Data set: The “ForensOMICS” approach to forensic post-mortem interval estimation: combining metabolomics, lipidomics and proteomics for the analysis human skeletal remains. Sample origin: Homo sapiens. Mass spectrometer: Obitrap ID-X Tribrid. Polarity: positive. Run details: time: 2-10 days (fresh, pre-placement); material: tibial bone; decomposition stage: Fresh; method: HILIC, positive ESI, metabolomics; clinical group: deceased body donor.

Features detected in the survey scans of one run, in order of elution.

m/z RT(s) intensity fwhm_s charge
636.7789 119 2.3e5 7 -
159.3693 119 1.9e5 3 -
159.3656 119 1.7e5 3 -
139.6552 119 1.7e5 3 -
159.4911 119 1.2e5 3 -
494.8112 119 2.7e5 4 -
314.2399 119 2.3e5 5 -
164.9979 119 1.6e5 3 -
309.2264 120 1.6e5 4 -
651.7890 120 1.5e5 3 -
144.5470 120 1.2e5 3 -
227.1636 120 1.5e5 5 -
658.4741 121 3.0e5 4 -
170.3720 121 2.8e5 3 -
336.2161 121 2.7e5 2 -
176.0008 121 2.5e5 2 -
630.4589 121 2.0e5 4 -
680.4750 121 1.9e5 7 -
181.5081 121 1.7e5 5 -
653.4047 123 2.3e5 5 -
680.9779 124 2.3e5 3 -
186.8860 124 1.0e5 3 -
725.0055 125 2.7e5 6 -
329.0041 125 2.7e5 2 -
805.5690 125 2.3e5 6 -
514.0354 125 2.0e5 3 -
540.4090 125 2.3e5 3 -
187.0071 125 1.1e5 3 -
207.1222 125 9.3e4 4 -
134.0595 126 1.7e5 2 -
244.1900 126 1.2e5 4 -
327.0071 126 2.0e5 8 -
828.0854 126 1.5e5 2 -
747.0188 127 3.0e5 4 -
504.0224 127 2.3e5 4 -
600.4303 128 1.3e5 5 -
556.4036 128 1.2e5 4 -
769.0316 128 1.2e5 4 -
728.4422 129 2.9e5 4 -
992.7433 129 2.8e5 2 -
